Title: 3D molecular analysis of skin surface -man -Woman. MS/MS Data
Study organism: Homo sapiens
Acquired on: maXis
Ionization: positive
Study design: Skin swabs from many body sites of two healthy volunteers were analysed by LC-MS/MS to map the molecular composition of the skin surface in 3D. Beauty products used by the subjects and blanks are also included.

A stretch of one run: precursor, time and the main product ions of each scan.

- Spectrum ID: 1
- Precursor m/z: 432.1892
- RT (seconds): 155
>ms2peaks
  mass=102.1106 i=14
  mass=111.0777 i=14
  mass=131.0671 i=22
  mass=133.0867 i=16
  mass=176.9060 i=15
  mass=177.1141 i=19
  mass=195.0967 i=13
  mass=249.1129 i=14
  mass=268.0553 i=13
  mass=302.1647 i=15
  mass=303.0744 i=14
  mass=341.1923 i=16
  mass=379.0709 i=14
  mass=386.1166 i=13
  mass=415.2524 i=100
  mass=416.2603 i=52
  mass=417.2906 i=14
  mass=421.8195 i=14

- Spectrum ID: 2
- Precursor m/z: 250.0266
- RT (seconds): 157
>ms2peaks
  mass=111.0840 i=34
  mass=125.0677 i=38
  mass=131.0034 i=40
  mass=133.0982 i=36
  mass=149.0962 i=29
  mass=157.0960 i=45
  mass=162.9669 i=26
  mass=184.1441 i=34
  mass=185.0635 i=40
  mass=191.1039 i=100
  mass=193.0977 i=31
  mass=195.0968 i=27
  mass=209.0849 i=50
  mass=217.1440 i=34
  mass=232.0759 i=34
  mass=233.0714 i=32
  mass=235.1298 i=26
  mass=247.1131 i=48

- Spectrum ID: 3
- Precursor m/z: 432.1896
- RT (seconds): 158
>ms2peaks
  mass=108.9048 i=18
  mass=133.0844 i=41
  mass=189.0974 i=18
  mass=203.0455 i=17
  mass=204.1246 i=16
  mass=210.0701 i=22
  mass=277.1170 i=17
  mass=309.1896 i=17
  mass=327.2013 i=26
  mass=351.1972 i=16
  mass=357.1334 i=20
  mass=369.1322 i=23
  mass=371.2420 i=17
  mass=386.1829 i=17
  mass=388.1173 i=16
  mass=415.2527 i=100
  mass=416.2552 i=43
  mass=423.8819 i=23

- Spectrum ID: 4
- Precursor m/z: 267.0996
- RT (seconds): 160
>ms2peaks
  mass=120.9970 i=59
  mass=127.0629 i=74
  mass=144.9934 i=61
  mass=167.0853 i=68
  mass=174.0691 i=65
  mass=207.1582 i=66
  mass=209.0789 i=64
  mass=209.1134 i=59
  mass=213.1165 i=65
  mass=214.1218 i=74
  mass=221.1503 i=58
  mass=226.1234 i=62
  mass=231.1285 i=93
  mass=232.1241 i=100
  mass=237.0988 i=58
  mass=249.1518 i=66
  mass=265.1396 i=88
  mass=265.1727 i=58

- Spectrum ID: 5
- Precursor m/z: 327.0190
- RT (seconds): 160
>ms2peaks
  mass=121.0325 i=41
  mass=137.1324 i=52
  mass=147.0433 i=100
  mass=167.0776 i=39
  mass=175.0366 i=82
  mass=177.0524 i=45
  mass=177.1261 i=48
  mass=182.0515 i=45
  mass=206.0511 i=39
  mass=217.0585 i=91
  mass=282.1955 i=45
  mass=284.9402 i=43
  mass=285.2808 i=61
  mass=291.1244 i=46
  mass=292.0657 i=52
  mass=305.0809 i=39
  mass=308.1021 i=39
  mass=325.1603 i=66

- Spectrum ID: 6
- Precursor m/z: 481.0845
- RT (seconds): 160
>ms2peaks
  mass=122.0457 i=33
  mass=137.0591 i=100
  mass=167.0853 i=39
  mass=168.9581 i=31
  mass=204.0534 i=31
  mass=211.0865 i=39
  mass=221.1059 i=34
  mass=227.0670 i=34
  mass=241.1395 i=58
  mass=264.9815 i=31
  mass=281.1266 i=31
  mass=303.1270 i=31
  mass=315.1196 i=72
  mass=358.1042 i=32
  mass=383.1110 i=35
  mass=432.0167 i=36
  mass=446.2331 i=42
  mass=479.2454 i=44

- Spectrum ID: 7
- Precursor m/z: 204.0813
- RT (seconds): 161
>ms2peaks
  mass=76.1024 i=16
  mass=95.0843 i=16
  mass=113.8445 i=15
  mass=132.1058 i=24
  mass=143.1118 i=23
  mass=144.1034 i=16
  mass=155.0447 i=17
  mass=158.1172 i=100
  mass=158.1603 i=11
  mass=159.1212 i=42
  mass=161.1426 i=15
  mass=168.1030 i=11
  mass=169.1186 i=14
  mass=169.9919 i=14
  mass=170.0205 i=14
  mass=172.1603 i=19
  mass=186.1105 i=27
  mass=202.1871 i=20

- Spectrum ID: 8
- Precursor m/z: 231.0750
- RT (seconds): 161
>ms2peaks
  mass=111.0776 i=36
  mass=111.0923 i=40
  mass=123.0504 i=46
  mass=136.0811 i=39
  mass=153.0907 i=39
  mass=157.0310 i=50
  mass=157.0842 i=44
  mass=165.0899 i=45
  mass=165.9913 i=43
  mass=167.0751 i=45
  mass=167.1136 i=37
  mass=180.1821 i=53
  mass=181.0701 i=45
  mass=197.1171 i=41
  mass=213.1142 i=100
  mass=215.0782 i=44
  mass=220.9728 i=44
  mass=229.2164 i=39

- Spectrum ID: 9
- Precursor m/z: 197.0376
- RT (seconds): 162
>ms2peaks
  mass=91.0523 i=65
  mass=109.0378 i=57
  mass=113.9401 i=66
  mass=120.8811 i=40
  mass=130.9987 i=83
  mass=138.0406 i=77
  mass=150.0867 i=60
  mass=151.1321 i=54
  mass=152.0460 i=83
  mass=158.0027 i=78
  mass=159.1179 i=65
  mass=168.8134 i=23
  mass=178.9660 i=66
  mass=195.1016 i=86
  mass=195.1272 i=63
  mass=195.1467 i=100

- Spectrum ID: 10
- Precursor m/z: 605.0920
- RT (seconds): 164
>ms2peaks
  mass=160.0834 i=46
  mass=161.0947 i=45
  mass=216.0805 i=55
  mass=223.1289 i=47
  mass=249.1035 i=59
  mass=252.1344 i=55
  mass=267.1259 i=100
  mass=268.1215 i=66
  mass=271.0941 i=51
  mass=305.1715 i=57
  mass=385.2255 i=59
  mass=397.1161 i=51
  mass=542.2016 i=55
  mass=552.7953 i=66
  mass=602.2130 i=89
  mass=602.6854 i=51
  mass=603.0568 i=57
  mass=603.2117 i=55

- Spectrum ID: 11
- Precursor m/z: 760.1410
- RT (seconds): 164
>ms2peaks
  mass=110.0752 i=32
  mass=143.1208 i=37
  mass=167.0777 i=34
  mass=205.0861 i=32
  mass=265.1060 i=100
  mass=267.1209 i=32
  mass=317.1135 i=36
  mass=342.1524 i=36
  mass=402.2126 i=40
  mass=420.1787 i=36
  mass=506.6583 i=39
  mass=603.1838 i=32
  mass=627.0723 i=36
  mass=644.4492 i=38
  mass=661.1063 i=39
  mass=726.2997 i=42
  mass=742.6688 i=34
  mass=757.5487 i=42

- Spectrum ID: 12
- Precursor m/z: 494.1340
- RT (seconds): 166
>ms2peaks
  mass=153.0539 i=50
  mass=186.1290 i=35
  mass=211.0756 i=50
  mass=225.0923 i=65
  mass=247.1192 i=41
  mass=276.0448 i=34
  mass=279.1369 i=91
  mass=281.1421 i=44
  mass=295.1344 i=39
  mass=296.1318 i=48
  mass=297.1491 i=100
  mass=309.1758 i=37
  mass=313.1483 i=82
  mass=315.1602 i=51
  mass=333.0912 i=35
  mass=347.0697 i=34
  mass=406.1697 i=38
  mass=411.2189 i=33

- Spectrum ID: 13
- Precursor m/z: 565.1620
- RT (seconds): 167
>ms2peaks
  mass=157.0611 i=38
  mass=158.0654 i=35
  mass=162.0536 i=30
  mass=181.0493 i=33
  mass=197.0922 i=44
  mass=199.0607 i=31
  mass=219.1046 i=36
  mass=252.0808 i=32
  mass=291.0942 i=40
  mass=305.1613 i=30
  mass=325.1007 i=38
  mass=415.1998 i=31
  mass=447.2685 i=31
  mass=463.5251 i=35
  mass=529.2720 i=36
  mass=544.1545 i=31
  mass=545.1160 i=40
  mass=563.1368 i=100

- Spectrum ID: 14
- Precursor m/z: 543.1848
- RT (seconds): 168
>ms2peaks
  mass=138.9331 i=36
  mass=161.0923 i=34
  mass=181.0513 i=100
  mass=198.9462 i=37
  mass=201.0907 i=35
  mass=219.1031 i=41
  mass=220.1052 i=44
  mass=237.9642 i=40
  mass=238.0717 i=38
  mass=299.1450 i=40
  mass=343.1032 i=35
  mass=368.9683 i=36
  mass=387.0835 i=34
  mass=480.9927 i=41
  mass=489.1057 i=42
  mass=489.4755 i=34
  mass=532.6658 i=37
  mass=541.2629 i=80

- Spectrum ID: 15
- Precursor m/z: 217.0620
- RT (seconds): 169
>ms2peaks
  mass=80.0520 i=59
  mass=107.0829 i=67
  mass=129.0517 i=60
  mass=129.0698 i=100
  mass=131.0490 i=81
  mass=143.0828 i=74
  mass=155.0028 i=78
  mass=155.0746 i=67
  mass=158.0704 i=81
  mass=171.0941 i=95
  mass=173.0835 i=91
  mass=174.0668 i=53
  mass=176.9485 i=86
  mass=184.1010 i=41
  mass=188.0836 i=67
  mass=200.1353 i=48
  mass=201.0937 i=83
  mass=215.1134 i=71

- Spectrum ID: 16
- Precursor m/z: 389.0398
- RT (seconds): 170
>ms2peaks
  mass=117.1254 i=86
  mass=167.0778 i=88
  mass=187.7808 i=79
  mass=201.0881 i=79
  mass=210.0732 i=79
  mass=218.1539 i=68
  mass=227.1814 i=71
  mass=236.0951 i=82
  mass=257.2033 i=88
  mass=305.0952 i=100
  mass=305.1683 i=75
  mass=309.3369 i=70
  mass=320.0905 i=75
  mass=323.2208 i=77
  mass=329.2127 i=91
  mass=359.1110 i=88
  mass=369.1288 i=82
  mass=371.0660 i=71

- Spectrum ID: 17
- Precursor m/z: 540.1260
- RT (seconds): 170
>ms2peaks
  mass=177.1021 i=54
  mass=195.1024 i=65
  mass=207.1041 i=60
  mass=219.1002 i=100
  mass=237.1132 i=79
  mass=283.1558 i=66
  mass=313.0829 i=55
  mass=337.1864 i=60
  mass=389.2202 i=62
  mass=410.1786 i=81
  mass=451.4916 i=60
  mass=454.1172 i=60
  mass=471.7710 i=70
  mass=508.2367 i=60
  mass=510.0419 i=58
  mass=510.5184 i=56
  mass=537.6285 i=60
  mass=538.2855 i=65

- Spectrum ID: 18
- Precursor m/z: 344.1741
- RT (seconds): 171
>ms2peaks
  mass=120.0795 i=33
  mass=127.0587 i=31
  mass=140.0472 i=39
  mass=142.0278 i=37
  mass=163.0736 i=34
  mass=181.0536 i=100
  mass=182.0062 i=33
  mass=185.0852 i=40
  mass=213.1623 i=35
  mass=213.1913 i=37
  mass=237.1146 i=42
  mass=247.0256 i=34
  mass=248.0432 i=39
  mass=286.1210 i=35
  mass=301.2144 i=33
  mass=317.0926 i=42
  mass=327.1182 i=33
  mass=342.1380 i=33

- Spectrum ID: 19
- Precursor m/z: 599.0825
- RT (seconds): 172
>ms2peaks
  mass=145.8457 i=66
  mass=181.0490 i=100
  mass=191.0403 i=72
  mass=204.0709 i=64
  mass=205.0499 i=78
  mass=233.0958 i=82
  mass=235.0902 i=62
  mass=259.0579 i=64
  mass=293.1046 i=66
  mass=304.0465 i=76
  mass=319.2296 i=65
  mass=417.1568 i=66
  mass=435.1646 i=93
  mass=436.1723 i=81
  mass=478.1469 i=68
  mass=522.1427 i=95
  mass=587.3365 i=82
  mass=595.9724 i=78

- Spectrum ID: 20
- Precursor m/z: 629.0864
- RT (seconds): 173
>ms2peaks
  mass=125.0566 i=65
  mass=152.1125 i=88
  mass=152.1665 i=66
  mass=179.0728 i=79
  mass=246.0663 i=66
  mass=276.1046 i=78
  mass=289.0720 i=72
  mass=320.0871 i=66
  mass=342.0608 i=68
  mass=357.1527 i=69
  mass=368.2347 i=84
  mass=369.1824 i=72
  mass=416.0521 i=68
  mass=475.1749 i=66
  mass=574.1622 i=100
  mass=618.0110 i=78
  mass=622.5462 i=93
  mass=625.2601 i=71

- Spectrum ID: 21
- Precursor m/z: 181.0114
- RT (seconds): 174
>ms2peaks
  mass=97.0330 i=59
  mass=99.0430 i=60
  mass=108.0207 i=100
  mass=122.1008 i=53
  mass=123.0103 i=66
  mass=125.0610 i=46
  mass=133.1024 i=61
  mass=138.0280 i=48
  mass=139.9577 i=41
  mass=141.9566 i=42
  mass=142.9447 i=56
  mass=153.0515 i=50
  mass=155.0771 i=53
  mass=156.0426 i=52
  mass=159.0427 i=41
  mass=163.1346 i=51
  mass=179.1126 i=56
  mass=179.1472 i=66

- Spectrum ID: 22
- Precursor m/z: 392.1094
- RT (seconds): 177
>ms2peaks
  mass=109.0296 i=16
  mass=137.0604 i=41
  mass=146.0379 i=16
  mass=149.0573 i=17
  mass=161.0645 i=19
  mass=172.0622 i=24
  mass=186.0777 i=17
  mass=195.1468 i=14
  mass=212.0884 i=16
  mass=218.9924 i=16
  mass=225.1073 i=16
  mass=249.1099 i=18
  mass=260.1503 i=100
  mass=261.1537 i=15
  mass=262.0807 i=16
  mass=263.0901 i=14
  mass=340.2263 i=15
  mass=346.6547 i=16

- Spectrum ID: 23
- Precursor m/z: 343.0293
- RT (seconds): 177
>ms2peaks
  mass=97.9133 i=16
  mass=107.0890 i=16
  mass=163.0787 i=16
  mass=169.0903 i=17
  mass=175.0738 i=16
  mass=177.0967 i=17
  mass=181.0519 i=100
  mass=206.0599 i=20
  mass=246.7596 i=16
  mass=247.0630 i=22
  mass=260.0773 i=17
  mass=267.1649 i=24
  mass=283.1561 i=22
  mass=297.1007 i=17
  mass=307.1181 i=22
  mass=325.0928 i=23
  mass=341.1483 i=21
  mass=341.1988 i=32

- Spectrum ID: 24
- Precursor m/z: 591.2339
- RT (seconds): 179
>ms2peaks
  mass=89.0564 i=56
  mass=95.9656 i=53
  mass=133.0900 i=97
  mass=165.1054 i=52
  mass=177.0199 i=54
  mass=177.1127 i=63
  mass=197.0876 i=95
  mass=205.2152 i=56
  mass=221.1362 i=92
  mass=266.1397 i=59
  mass=267.1613 i=53
  mass=285.0682 i=57
  mass=309.1898 i=100
  mass=327.2008 i=66
  mass=345.0411 i=54
  mass=383.2089 i=66
  mass=391.0913 i=61
  mass=417.0957 i=62

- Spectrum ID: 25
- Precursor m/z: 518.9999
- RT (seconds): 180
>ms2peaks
  mass=122.0634 i=75
  mass=137.0231 i=97
  mass=139.0480 i=82
  mass=145.0320 i=75
  mass=267.1601 i=100
  mass=299.9308 i=93
  mass=325.2239 i=75
  mass=327.2656 i=82
  mass=345.1446 i=82
  mass=357.1525 i=77
  mass=412.1236 i=79
  mass=431.6823 i=98
  mass=435.7856 i=82
  mass=454.7704 i=90
  mass=455.1478 i=82
  mass=500.2507 i=79
  mass=512.2104 i=79
  mass=517.1000 i=95

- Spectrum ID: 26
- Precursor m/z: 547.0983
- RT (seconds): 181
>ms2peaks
  mass=151.0784 i=67
  mass=160.9938 i=61
  mass=207.0668 i=65
  mass=227.1214 i=68
  mass=227.1664 i=54
  mass=265.7243 i=58
  mass=267.1533 i=100
  mass=274.0844 i=69
  mass=277.1471 i=58
  mass=283.0893 i=54
  mass=305.1544 i=68
  mass=347.1849 i=63
  mass=380.2810 i=67
  mass=526.5150 i=65
  mass=527.0174 i=57
  mass=529.1806 i=65
  mass=544.2071 i=68
  mass=545.1978 i=90

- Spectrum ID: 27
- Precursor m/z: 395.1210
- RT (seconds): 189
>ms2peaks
  mass=93.0710 i=31
  mass=150.9340 i=46
  mass=167.0710 i=67
  mass=169.0825 i=32
  mass=194.0889 i=31
  mass=211.1050 i=33
  mass=223.0959 i=33
  mass=239.0982 i=32
  mass=249.1067 i=38
  mass=257.1297 i=35
  mass=271.0908 i=35
  mass=300.1409 i=44
  mass=325.9778 i=41
  mass=348.1754 i=39
  mass=367.0590 i=34
  mass=377.2558 i=38
  mass=393.1364 i=33
  mass=393.1910 i=100

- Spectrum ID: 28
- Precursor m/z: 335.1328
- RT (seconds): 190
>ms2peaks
  mass=105.0292 i=39
  mass=131.1195 i=48
  mass=169.1964 i=50
  mass=202.1080 i=39
  mass=218.2537 i=41
  mass=230.1395 i=55
  mass=234.0932 i=50
  mass=250.1569 i=100
  mass=253.1498 i=39
  mass=261.8293 i=40
  mass=262.1676 i=50
  mass=267.1632 i=45
  mass=270.0367 i=53
  mass=285.1454 i=68
  mass=287.1518 i=43
  mass=289.2025 i=41
  mass=309.2807 i=44
  mass=312.1081 i=46

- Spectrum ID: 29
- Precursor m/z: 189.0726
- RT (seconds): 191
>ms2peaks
  mass=79.9416 i=22
  mass=93.8985 i=22
  mass=102.0343 i=20
  mass=106.9100 i=25
  mass=107.0952 i=26
  mass=108.0903 i=30
  mass=115.9437 i=24
  mass=125.0978 i=39
  mass=142.0990 i=21
  mass=143.1104 i=24
  mass=149.0573 i=20
  mass=153.0540 i=23
  mass=160.0760 i=23
  mass=165.9787 i=21
  mass=171.1027 i=100
  mass=171.1349 i=24
  mass=172.1071 i=23
  mass=174.0746 i=21

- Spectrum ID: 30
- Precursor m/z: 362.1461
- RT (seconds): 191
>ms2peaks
  mass=101.0656 i=50
  mass=147.0933 i=45
  mass=155.1168 i=51
  mass=159.1005 i=62
  mass=177.1141 i=100
  mass=221.1374 i=56
  mass=237.9734 i=64
  mass=243.1480 i=81
  mass=249.1320 i=43
  mass=253.0677 i=58
  mass=264.1630 i=56
  mass=293.2033 i=45
  mass=297.1010 i=54
  mass=309.2004 i=45
  mass=316.1222 i=55
  mass=337.1390 i=47
  mass=346.9995 i=49
  mass=360.1905 i=59
